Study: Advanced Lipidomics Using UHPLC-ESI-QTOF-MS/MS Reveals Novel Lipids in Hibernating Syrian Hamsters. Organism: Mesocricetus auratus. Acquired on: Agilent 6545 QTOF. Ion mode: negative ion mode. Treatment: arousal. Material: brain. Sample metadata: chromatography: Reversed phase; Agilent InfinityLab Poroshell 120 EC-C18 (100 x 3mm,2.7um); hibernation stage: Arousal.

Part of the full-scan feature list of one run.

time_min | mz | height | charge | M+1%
10.60 | 172.830 | 1.5e3 | - | -
10.61 | 715.973 | 1.8e3 | - | -
10.61 | 228.938 | 1.7e3 | - | -
10.61 | 410.407 | 1.1e3 | - | -
10.63 | 188.960 | 7.9e2 | - | -
10.63 | 639.530 | 1.1e3 | - | -
10.64 | 636.556 | 3.6e3 | 1 | 47
10.64 | 149.978 | 1.9e3 | - | -
10.64 | 802.596 | 1.6e3 | - | -
10.65 | 147.004 | 2.0e3 | - | -
10.65 | 555.259 | 7.7e2 | 1 | 49
10.66 | 832.606 | 5.0e3 | - | -
10.66 | 265.007 | 9.8e2 | - | -
10.67 | 834.613 | 9.5e2 | - | -
10.67 | 206.936 | 7.9e2 | - | -
10.68 | 914.610 | 1.6e3 | - | -
10.68 | 102.974 | 9.6e2 | - | -
10.68 | 803.598 | 9.1e2 | - | -
10.68 | 914.549 | 2.7e3 | - | -
10.68 | 160.934 | 1.1e3 | - | -
10.68 | 675.517 | 8.1e2 | - | -
10.69 | 778.594 | 2.2e3 | - | -
10.69 | 996.552 | 1.7e3 | - | -
10.69 | 439.320 | 1.0e3 | - | -
10.70 | 832.546 | 6.1e3 | 1 | 51
10.70 | 156.942 | 1.6e3 | - | -
10.70 | 520.292 | 7.9e2 | - | -
10.71 | 833.609 | 2.6e3 | - | -
10.71 | 180.939 | 1.2e3 | - | -
10.71 | 136.936 | 7.7e2 | - | -
10.72 | 674.512 | 1.5e3 | - | -
10.72 | 1078.554 | 9.7e2 | 1 | 71
10.72 | 441.032 | 8.4e2 | - | -
10.73 | 834.546 | 1.1e3 | - | -
10.73 | 352.998 | 1.0e3 | - | -
10.73 | 915.552 | 1.5e3 | - | -
10.73 | 779.598 | 9.4e2 | - | -
10.73 | 996.611 | 8.0e2 | - | -
10.74 | 997.556 | 8.9e2 | 1 | 51
10.74 | 622.271 | 8.1e2 | - | -
10.78 | 815.588 | 5.1e3 | - | -
10.78 | 170.968 | 8.0e2 | - | -
10.81 | 859.533 | 1.1e3 | - | -
10.81 | 710.322 | 9.5e2 | 1 | 38
10.82 | 1021.555 | 1.5e3 | - | -
10.82 | 817.595 | 9.0e2 | - | -
10.83 | 791.543 | 1.0e3 | - | -
10.83 | 938.549 | 5.3e3 | 1 | 61
10.83 | 650.302 | 1.6e3 | 1 | 26
10.83 | 818.566 | 1.4e3 | 1 | 64
10.84 | 468.281 | 3.2e3 | - | -
10.84 | 816.591 | 2.8e3 | - | -
10.84 | 1020.552 | 2.5e3 | - | -
10.84 | 918.633 | 2.1e3 | 1 | 67
10.84 | 882.541 | 1.5e3 | 1 | 61
10.84 | 628.320 | 1.0e3 | - | -
10.85 | 568.298 | 9.8e2 | - | -
10.86 | 499.451 | 2.4e3 | 1 | 38
10.86 | 1102.554 | 1.5e3 | 1 | 78
10.86 | 871.625 | 1.1e3 | - | -
10.86 | 732.304 | 9.5e2 | - | -
10.86 | 1046.544 | 8.0e2 | - | -
10.87 | 792.326 | 8.4e2 | - | -
10.88 | 974.620 | 1.0e3 | 1 | 55
10.89 | 870.622 | 1.7e3 | - | -
10.92 | 895.624 | 1.5e3 | - | -
10.93 | 518.297 | 1.0e3 | - | -
10.94 | 101.966 | 2.3e3 | - | -
10.94 | 517.297 | 1.4e3 | - | -
10.96 | 516.301 | 7.9e2 | - | -
10.98 | 942.005 | 1.2e3 | - | -
10.98 | 675.475 | 1.0e3 | - | -
10.98 | 1190.278 | 9.8e2 | 1 | 117
10.98 | 240.060 | 9.4e2 | - | -
10.98 | 751.511 | 7.7e2 | - | -
10.99 | 239.061 | 3.7e3 | - | -
10.99 | 1193.277 | 8.7e2 | - | -
11.00 | 223.027 | 5.4e3 | 1 | 24
11.00 | 828.611 | 1.6e3 | 1 | 61
11.00 | 861.544 | 1.1e3 | 1 | 54
11.01 | 779.569 | 2.0e3 | 1 | 34
11.01 | 313.077 | 1.8e3 | - | -
11.01 | 149.009 | 8.9e2 | - | -
11.02 | 805.615 | 5.3e3 | - | -
11.02 | 800.558 | 1.8e3 | - | -
11.02 | 165.040 | 1.6e3 | - | -
11.03 | 116.928 | 2.5e3 | - | -
11.03 | 834.521 | 9.2e2 | - | -
11.04 | 940.564 | 5.6e3 | 1 | 59
11.04 | 1022.567 | 2.7e3 | 1 | 62
11.04 | 884.557 | 1.6e3 | 1 | 53
11.04 | 801.562 | 1.2e3 | 1 | 40
11.04 | 969.620 | 8.2e2 | - | -
11.05 | 783.534 | 2.7e3 | 1 | 30
11.05 | 865.539 | 1.5e3 | - | -
11.05 | 353.211 | 8.0e2 | - | -
11.05 | 947.540 | 7.7e2 | - | -
11.06 | 972.641 | 1.6e3 | 1 | 78
11.06 | 966.559 | 8.9e2 | 1 | 71
11.07 | 1104.570 | 1.7e3 | 1 | 62
